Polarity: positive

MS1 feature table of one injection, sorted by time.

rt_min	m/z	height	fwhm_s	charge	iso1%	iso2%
7.27	186.955	4.6e1	8	-	-	-
7.28	112.959	2.0e1	3	-	-	-
7.28	145.931	1.5e1	3	-	-	-
7.28	143.958	1.4e1	9	-	-	-
7.30	115.965	2.0e1	9	-	-	-
7.31	528.152	3.0e1	4	-	-	-
7.31	115.969	2.0e1	6	-	-	-
7.32	100.512	1.0e1	4	-	-	-
7.32	331.079	9.8e0	3	-	-	-
7.33	114.973	1.4e1	8	-	-	-
7.34	158.002	2.9e1	23	-	-	-
7.35	169.979	2.5e1	12	-	-	-
7.35	117.939	1.0e1	5	-	-	-
7.36	156.970	1.7e1	5	-	-	-
7.37	112.954	1.0e1	2	-	-	-
7.37	143.041	8.1e0	7	-	-	-
7.38	199.989	1.1e1	4	-	-	-
7.39	110.018	3.0e1	20	-	-	-
7.39	100.509	1.5e1	3	-	-	-
7.39	113.015	1.0e1	6	-	-	-
7.39	243.892	6.1e0	3	-	-	-
7.41	111.982	2.2e1	5	-	-	-
7.41	241.884	1.4e1	4	-	-	-
7.42	102.087	8.1e0	6	-	-	-
7.43	127.043	1.2e1	2	-	-	-
7.43	114.969	1.1e1	4	-	-	-
7.45	115.964	2.5e1	11	-	-	-
7.46	111.521	1.5e1	13	-	-	-
7.46	143.036	8.1e0	7	-	-	-
7.47	154.996	1.9e1	3	-	-	-
7.48	158.005	2.6e1	4	-	-	-
7.49	112.016	4.3e1	21	-	-	-
7.49	110.019	2.3e1	18	-	-	-
7.49	112.958	1.4e1	8	-	-	-
7.49	100.013	6.1e0	4	-	-	-
7.51	100.509	2.4e1	6	-	-	-
7.52	130.010	1.5e1	4	-	-	-
7.52	102.093	7.1e0	3	-	-	-
7.53	186.959	4.8e1	8	-	-	-
7.53	241.886	1.6e1	5	-	-	-
7.53	283.057	1.6e1	4	-	-	-
7.53	142.965	5.5e0	4	-	-	-
7.54	147.118	3.1e1	5	-	-	-
7.55	158.005	2.3e1	3	-	-	-
7.55	323.083	2.2e1	8	-	-	-
7.55	137.985	8.5e0	4	-	-	-
7.56	107.085	8.0e0	4	-	-	-
7.57	165.128	3.6e1	5	-	-	-
7.57	612.294	2.8e1	3	-	-	-
7.57	389.161	2.2e1	2	1	27	-
7.57	153.987	6.1e0	5	-	-	-
7.58	613.301	1.9e1	4	-	-	-
7.59	278.221	2.5e1	3	-	-	-
7.59	167.149	1.3e1	8	-	-	-
7.60	267.067	3.1e1	5	-	-	-
7.60	135.115	2.4e1	7	-	-	-
7.60	145.932	1.6e1	6	-	-	-
7.61	177.126	3.6e1	5	-	-	-
7.61	507.375	1.4e1	4	-	-	-
7.61	686.460	1.0e1	5	-	-	-
7.62	362.294	3.2e1	4	-	-	-
7.62	712.405	1.8e1	3	-	-	-
7.62	145.937	1.8e1	3	-	-	-
7.62	195.588	8.1e0	6	-	-	-
7.62	113.018	6.1e0	5	-	-	-
7.63	717.408	3.9e1	4	-	-	-
7.63	278.218	3.2e1	3	-	-	-
7.63	683.452	1.6e1	6	-	-	-
7.64	213.152	2.6e1	5	-	-	-
7.64	196.146	2.5e1	3	-	-	-
7.64	348.278	1.5e1	6	-	-	-
7.64	111.083	7.1e0	6	-	-	-
7.64	112.017	3.4e1	6	-	-	-
7.64	158.003	2.7e1	2	-	-	-
7.64	265.079	6.1e0	5	-	-	-
7.66	598.309	4.6e1	2	1	47	-
7.66	143.959	1.2e1	5	-	-	-
7.67	171.999	1.5e1	8	-	-	-
7.68	130.011	1.5e1	2	-	-	-
7.69	271.083	4.6e1	3	-	-	-
7.69	154.988	1.5e1	3	-	-	-
7.70	485.250	2.6e1	3	-	-	-
7.70	112.958	1.0e1	5	-	-	-
7.70	139.032	6.8e0	4	-	-	-
7.70	537.165	1.1e1	5	-	-	-
7.71	119.085	2.4e1	5	-	-	-
7.71	105.070	1.3e1	8	-	-	-
7.71	167.140	9.1e0	2	-	-	-
7.71	114.967	7.1e0	4	-	-	-
7.72	137.134	2.8e1	5	-	-	-
7.72	273.078	2.4e1	4	-	-	-
7.72	135.117	2.2e1	5	-	-	-
7.72	171.991	8.1e0	4	-	-	-
7.73	273.082	3.0e1	7	-	-	-
7.73	272.084	1.4e1	4	-	-	-
7.73	107.082	8.1e0	4	-	-	-
7.73	123.080	6.8e0	4	-	-	-
7.74	119.089	2.4e1	3	-	-	-
7.74	115.965	1.6e1	6	-	-	-
7.74	277.097	1.4e1	4	-	-	-
